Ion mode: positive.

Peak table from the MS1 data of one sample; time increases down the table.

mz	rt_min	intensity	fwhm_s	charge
125.973	14.91	1.1e1	9	-
539.156	14.92	4.5e1	6	-
145.961	14.93	3.7e1	5	-
560.466	14.93	1.9e1	8	-
482.428	14.93	1.8e1	15	-
504.425	14.93	1.7e1	4	-
637.585	14.93	1.6e1	4	-
630.539	14.93	1.3e1	5	-
691.375	14.93	1.1e1	5	-
639.599	14.93	8.1e0	4	-
186.980	14.93	5.0e1	12	-
182.962	14.93	3.0e1	6	-
534.464	14.93	2.4e1	5	-
137.965	14.93	1.3e1	3	-
551.486	14.93	1.2e1	5	-
528.504	14.93	9.1e0	5	-
546.451	14.94	2.3e1	5	-
580.539	14.94	2.2e1	3	-
449.236	14.94	1.4e1	2	-
507.413	14.94	1.2e1	2	-
670.586	14.94	1.2e1	5	-
928.138	14.94	1.0e1	5	-
284.897	14.95	4.2e1	10	-
223.988	14.95	2.6e1	4	-
506.434	14.95	2.2e1	3	-
540.501	14.95	2.1e1	8	-
680.634	14.95	9.7e0	3	-
172.984	14.95	7.1e0	3	-
111.633	14.95	5.1e0	5	-
145.956	14.96	3.4e1	3	-
650.599	14.96	2.0e1	4	-
674.585	14.96	1.5e1	4	-
311.240	14.97	2.8e1	6	-
538.488	14.97	2.5e1	3	-
494.436	14.97	2.5e1	12	-
596.566	14.97	2.4e1	7	-
588.504	14.97	2.3e1	9	-
594.545	14.98	2.8e1	8	-
606.539	14.98	2.8e1	4	-
167.987	14.98	1.5e1	5	-
514.503	14.98	7.1e0	5	-
506.223	14.98	2.1e1	8	-
543.163	14.98	1.8e1	6	-
154.969	14.98	1.2e1	4	-
186.976	14.99	5.2e1	4	-
552.506	14.99	3.1e1	6	-
618.537	14.99	3.1e1	9	-
270.081	14.99	1.4e1	9	-
499.482	14.99	1.3e1	4	-
642.565	14.99	1.2e1	5	-
632.543	15.00	2.1e1	3	-
636.577	15.00	2.0e1	3	-
165.991	15.01	4.8e1	14	-
927.141	15.01	1.7e1	4	-
548.472	15.02	3.1e1	13	-
562.480	15.02	2.6e1	5	-
620.565	15.02	2.4e1	6	-
577.502	15.02	9.1e0	5	-
245.871	15.03	5.2e1	12	-
550.486	15.03	2.6e1	3	-
286.892	15.03	2.6e1	7	-
616.530	15.03	1.8e1	5	-
167.983	15.03	1.7e1	4	-
113.969	15.03	1.7e1	4	-
102.130	15.03	1.5e1	7	-
509.458	15.03	1.2e1	3	-
136.024	15.03	6.4e0	5	-
110.023	15.04	1.9e1	8	-
146.981	15.04	1.8e1	8	-
338.325	15.04	1.3e1	5	-
138.979	15.04	2.9e1	9	-
256.908	15.04	2.5e1	4	-
156.989	15.04	2.3e1	11	-
101.967	15.04	1.8e1	8	-
284.901	15.05	4.4e1	5	-
510.464	15.05	2.9e1	6	-
506.424	15.05	1.9e1	3	-
561.475	15.05	1.9e1	4	-
678.608	15.05	1.8e1	6	-
313.895	15.05	1.6e1	9	-
607.527	15.05	1.5e1	4	-
535.464	15.05	1.5e1	4	-
124.970	15.05	1.3e1	7	-
117.965	15.06	3.3e1	24	-
113.521	15.06	1.6e1	10	-
544.441	15.06	1.4e1	10	-
629.527	15.06	9.8e0	3	-
598.421	15.07	3.6e1	7	-
524.472	15.07	3.1e1	5	-
735.413	15.07	2.6e1	6	-
520.459	15.07	2.4e1	3	-
609.570	15.07	1.6e1	4	-
223.981	15.08	3.3e1	8	-
537.487	15.08	1.9e1	8	-
103.961	15.08	1.7e1	4	-
565.505	15.08	1.5e1	10	-
716.630	15.08	1.2e1	3	-
566.512	15.09	3.5e1	9	-
603.367	15.09	3.2e1	6	-
590.510	15.09	2.9e1	7	-
498.466	15.09	1.9e1	6	-
244.879	15.09	1.9e1	6	-
644.558	15.09	1.8e1	6	-
482.440	15.09	1.7e1	3	-
114.019	15.09	3.9e1	8	-
526.492	15.09	2.4e1	9	-
623.562	15.09	1.4e1	3	-
154.967	15.09	1.2e1	3	-
541.152	15.10	4.5e1	22	-
554.526	15.10	2.4e1	6	-
676.617	15.10	2.2e1	4	-
484.451	15.10	2.2e1	4	-
529.203	15.10	1.7e1	5	-
542.166	15.10	1.4e1	7	-
258.894	15.10	1.4e1	6	-
592.521	15.11	3.7e1	5	-
636.596	15.11	2.8e1	8	-
658.576	15.11	2.3e1	3	-
539.498	15.11	1.5e1	7	-
620.550	15.12	3.2e1	10	-
540.494	15.12	2.7e1	4	-
100.965	15.12	2.6e1	12	-
574.480	15.12	2.4e1	5	-
125.974	15.12	1.7e1	5	-
522.466	15.13	4.3e1	10	-
100.961	15.13	2.8e1	15	-
188.975	15.13	1.4e1	13	-
706.677	15.13	1.3e1	5	-
101.014	15.14	4.2e1	39	-
546.463	15.14	2.0e1	5	-
558.467	15.14	2.0e1	3	-
516.323	15.14	2.0e1	2	-
625.601	15.14	1.4e1	5	-
494.436	15.15	3.1e1	5	-
622.573	15.15	2.9e1	10	-
610.583	15.15	2.7e1	4	-
674.588	15.15	1.8e1	7	-
595.547	15.15	1.5e1	10	-
554.384	15.15	4.2e1	8	-
510.471	15.15	3.3e1	5	-
632.563	15.15	3.3e1	18	-
592.530	15.15	3.1e1	3	-
646.577	15.15	3.1e1	9	-
508.446	15.15	2.4e1	3	-
512.471	15.15	2.0e1	4	-
101.966	15.15	1.9e1	4	-
675.586	15.15	1.5e1	2	-
126.960	15.15	7.0e0	5	-
182.959	15.16	5.1e1	2	-
618.538	15.16	3.1e1	7	-
646.566	15.16	2.6e1	5	-
494.784	15.16	2.2e1	8	-
492.420	15.16	1.7e1	5	-
700.606	15.16	1.3e1	6	-
543.149	15.17	2.2e1	4	-
102.133	15.17	1.4e1	4	-
147.946	15.17	1.4e1	4	-
258.905	15.17	1.1e1	5	-
526.484	15.18	2.4e1	4	-
529.213	15.18	2.2e1	4	-
124.968	15.18	2.2e1	9	-
314.267	15.18	2.1e1	5	-
542.176	15.18	1.6e1	7	-
601.503	15.18	1.5e1	7	-
647.580	15.18	1.4e1	3	-
550.488	15.19	4.3e1	4	-
607.550	15.19	2.2e1	8	-
302.965	15.19	1.8e1	5	-
497.444	15.19	1.2e1	4	-
615.532	15.19	1.0e1	6	-
578.515	15.20	4.2e1	9	-
138.981	15.20	3.6e1	12	-
508.456	15.20	2.9e1	4	-
554.372	15.20	2.2e1	3	-
182.190	15.20	1.6e1	2	-
113.972	15.20	1.5e1	12	-
645.564	15.20	1.4e1	3	-
714.620	15.20	1.2e1	4	-
142.992	15.20	5.6e1	46	-
453.753	15.20	4.3e1	11	-
568.531	15.20	3.2e1	4	-
650.603	15.20	2.8e1	5	-
610.578	15.20	2.7e1	3	-
574.499	15.20	2.6e1	7	-
167.984	15.20	2.1e1	3	-
551.502	15.20	2.0e1	8	-
593.542	15.21	2.6e1	9	-
674.601	15.21	2.3e1	6	-
313.896	15.21	2.0e1	6	-
661.583	15.21	1.9e1	4	-
102.510	15.21	1.4e1	8	-
576.495	15.22	3.5e1	5	-
510.458	15.22	3.1e1	4	-
520.438	15.22	2.8e1	5	-
676.606	15.22	2.4e1	4	-
472.296	15.22	1.9e1	6	-
544.457	15.22	1.6e1	6	-
338.318	15.22	1.6e1	4	-
666.600	15.22	1.6e1	5	-
509.445	15.23	1.1e1	5	-
